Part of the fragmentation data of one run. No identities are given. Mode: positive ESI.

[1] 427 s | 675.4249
99.050/2
107.022/3
133.060/4
145.075/3
177.092/2
197.108/2
200.934/7
241.183/2
277.207/2
293.195/5
336.919/2
357.195/6
365.179/3
371.174/4
373.191/6
375.207/3
621.369/2
654.485/2
670.862/2
671.927/2
672.401/4
672.515/4
673.412/14
673.488/4
675.426/100

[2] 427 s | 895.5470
161.074/3
168.083/3
223.130/2
337.230/2
411.047/3
553.240/2
646.354/2
696.437/3
892.090/2
893.083/2
893.521/3
893.624/3
895.544/100

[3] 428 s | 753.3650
107.059/5
109.074/5
113.070/7
121.077/5
135.094/5
145.079/4
147.094/6
149.109/5
151.089/5
161.110/4
163.091/4
165.107/8
167.086/5
203.065/4
221.139/4
241.179/7
259.191/12
277.203/100
278.207/21
295.169/4
295.214/6
313.182/35
314.183/9
315.180/9
349.160/25
350.164/4
351.158/12
367.172/4

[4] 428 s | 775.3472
151.089/9
277.202/66
278.207/11
295.215/45
317.199/25
331.193/12
333.192/17
335.209/82
336.212/20
371.191/22
373.187/9
629.439/100
630.442/38
665.418/69
666.422/35
667.416/20
668.419/10
701.396/49
702.394/23
703.389/44
704.397/14
737.371/36
738.386/9
739.371/40
740.375/16
741.364/15
773.347/33
775.348/51

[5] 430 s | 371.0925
73.015/14
74.020/4
91.028/3
149.022/10
167.034/5
169.012/4
207.012/3
225.024/3
249.971/3
250.949/4
266.984/41
267.983/12
268.967/20
269.964/7
281.038/16
282.039/6
283.016/5
284.021/4
284.997/100
285.996/9
286.993/14
299.050/41
300.049/9
301.042/3
303.009/8
355.059/13
356.067/4
357.061/5

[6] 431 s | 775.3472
277.204/39
278.205/8
295.215/34
313.184/8
317.197/17
331.195/15
335.210/100
336.210/19
371.189/33
373.180/9
629.440/77
630.442/26
665.414/56
666.425/16
667.411/20
668.417/9
701.390/35
702.398/22
703.393/30
704.394/10
705.388/9
737.369/29
738.374/18
739.368/39
740.374/15
741.373/8
773.349/32
775.342/37

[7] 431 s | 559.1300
158.939/1
223.045/1
225.036/2
258.169/1
268.985/1
284.996/1
300.052/1
301.046/2
355.061/1
356.060/1
357.058/1
358.059/1
559.129/100

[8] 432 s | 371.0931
73.015/45
74.020/4
91.027/13
149.024/7
151.001/8
167.036/17
169.018/7
225.025/14
250.953/8
265.001/6
266.986/49
267.988/21
268.968/33
269.968/8
270.971/6
281.038/12
282.038/7
283.017/17
284.997/100
285.995/22
286.993/21
299.050/49
300.052/11
301.048/6
303.009/16
304.012/3
355.060/7
369.292/4

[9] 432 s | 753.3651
99.052/5
113.071/7
123.092/5
135.093/5
139.089/5
149.073/6
149.109/7
151.089/10
161.110/10
163.090/5
175.129/6
185.098/4
203.067/6
205.065/4
241.178/7
259.192/15
277.203/100
278.205/18
295.171/6
295.218/5
313.181/44
314.185/12
315.181/12
331.191/6
349.162/30
350.166/7
351.156/9
367.171/7

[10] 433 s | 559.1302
128.929/3
157.078/3
158.943/2
288.921/3
343.706/2
349.258/2
400.278/3
559.129/100

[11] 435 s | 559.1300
128.930/4
242.829/4
377.196/4
400.272/6
559.128/100

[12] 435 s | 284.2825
69.039/3
88.047/10
95.058/4
97.073/3
102.062/5
144.112/3
157.079/3
184.870/3
201.144/5
228.871/3
235.870/3
240.252/4
282.269/8
284.283/100

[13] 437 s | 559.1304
158.941/5
184.873/9
288.911/5
463.657/5
559.129/100

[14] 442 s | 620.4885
125.966/3
269.925/3
274.920/3
289.929/6
290.915/5
291.925/3
311.938/3
331.944/10
333.938/5
351.951/9
352.937/3
353.943/4
391.969/3
393.963/17
395.958/3
413.970/14
415.967/12
455.983/18
457.977/6
475.990/21
477.985/37
478.985/4
519.995/3
540.005/100
541.006/11
558.016/30
559.019/3
620.485/17

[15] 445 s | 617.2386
125.967/5
247.917/4
287.935/4
289.927/3
291.931/6
309.945/3
331.944/10
333.937/4
351.952/6
352.935/3
353.947/7
354.932/3
373.956/4
391.968/4
393.964/20
395.959/3
413.971/15
415.967/14
455.985/19
457.980/10
475.991/26
477.985/39
495.992/4
497.193/4
540.004/100
558.015/36
558.224/5
617.239/84

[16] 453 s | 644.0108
135.058/30
184.864/29
203.888/24
242.832/35
264.252/27
280.257/28
288.832/26
404.753/29
518.487/28
519.497/29
520.507/28
626.481/81
627.478/38
641.432/45
642.404/23
644.006/100

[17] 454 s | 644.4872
262.242/5
264.255/7
304.900/6
500.484/8
502.491/6
626.479/27
627.477/16
628.482/6
642.531/8
644.488/100

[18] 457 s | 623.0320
289.931/5
290.916/4
331.945/7
351.950/6
353.948/4
393.964/17
413.971/13
415.966/10
455.984/15
457.981/5
475.989/17
477.985/30
540.004/82
541.006/10
558.014/27
623.033/100

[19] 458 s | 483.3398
90.946/3
184.869/11
185.867/3
481.363/8
483.339/100

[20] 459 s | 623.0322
289.930/5
331.944/9
351.951/6
373.957/4
393.964/16
395.958/4
413.971/12
415.968/12
455.983/15
457.977/4
475.988/18
477.985/27
540.005/80
541.005/9
558.015/26
623.032/100

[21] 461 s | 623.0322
269.923/4
289.930/5
291.928/4
331.943/9
351.950/6
353.945/4
393.963/18
413.970/15
415.966/11
455.983/15
457.979/5
475.989/19
477.985/31
478.980/4
540.004/83
541.006/10
558.016/28
623.032/100

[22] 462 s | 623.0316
125.966/4
289.932/5
331.942/8
333.940/4
351.952/6
352.936/4
353.948/4
373.953/3
393.964/20
395.961/4
413.971/13
415.965/12
455.982/16
457.979/4
475.988/18
477.985/33
540.004/80
541.008/8
558.015/24
623.031/100

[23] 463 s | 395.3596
81.039/22
93.041/10
95.057/24
97.073/11
105.042/26
109.074/24
119.059/13
123.091/14
131.062/19
133.077/48
135.092/14
137.110/12
145.079/100
146.082/12
147.093/45
157.079/25
159.095/88
160.098/20
161.112/19
171.096/12
173.112/29
185.114/12
187.128/11
199.129/24
201.146/10
213.147/18
255.197/15
395.359/66

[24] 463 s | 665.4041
123.095/6
158.943/4
164.995/5
184.868/10
203.036/100
204.037/15
342.755/5
346.781/10
354.237/4
355.061/4
395.365/9
566.386/4
578.287/8
597.410/24
598.413/19
599.424/6
619.389/14
620.394/5
622.031/44
623.029/8

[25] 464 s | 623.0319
269.924/4
289.930/5
290.915/4
329.949/4
331.943/9
333.939/3
351.950/8
353.946/4
373.955/4
393.964/21
413.970/11
415.966/12
455.982/16
457.978/5
475.991/18
477.985/32
478.983/4
540.004/81
541.006/10
558.014/29
559.020/4
623.032/100

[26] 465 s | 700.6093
81.039/5
87.072/3
121.076/3
144.079/4
184.870/5
226.932/7
340.777/3
346.780/3
373.351/3
545.643/3
600.515/8
614.531/4
615.537/3
631.548/3
664.592/3
682.595/12
683.605/6
684.608/4
700.610/100

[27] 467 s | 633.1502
184.868/1
225.029/1
285.995/1
286.991/1
299.052/1
300.054/1
329.230/1
355.062/1
357.060/3
358.056/1
359.023/1
373.087/1
630.166/1
633.150/100

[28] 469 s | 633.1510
223.048/1
284.995/1
299.051/1
301.050/1
355.060/2
356.059/1
357.059/2
358.058/1
361.018/1
633.150/100

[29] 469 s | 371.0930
73.015/18
91.028/11
149.022/12
151.002/4
152.002/4
167.035/8
169.012/6
184.869/14
207.014/3
225.026/4
265.004/12
266.986/58
267.986/12
268.965/33
269.971/5
270.961/4
281.040/27
282.036/5
283.017/18
284.998/100
285.998/26
286.993/13
299.050/36
301.046/4
303.007/12
355.060/11
356.057/6
368.417/4

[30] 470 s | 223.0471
84.907/3
132.990/6
137.944/3
151.001/15
169.012/5
178.947/4
190.006/3
190.983/88
191.982/12
192.980/7
196.957/7
198.971/6
207.015/96
208.014/13
208.994/100
209.994/17
210.990/7
214.968/5

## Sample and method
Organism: Cyanobacteria
Acquired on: maXis
Preparation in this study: Extracts and SPE fractions; UltiMate 3000 UPLC, Kinetex 1.7 um C18 column (50x2.1 mm), maXis Impact HD Q-TOF with ESI, Bruker.
Study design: Cyanobacteria crude extracts and solid-phase extraction (SPE) fractions were analysed by LC-MS/MS for molecular networking. The runs include extracts, fractions, pooled QC and methanol blanks, with no designed comparison between conditions.
Run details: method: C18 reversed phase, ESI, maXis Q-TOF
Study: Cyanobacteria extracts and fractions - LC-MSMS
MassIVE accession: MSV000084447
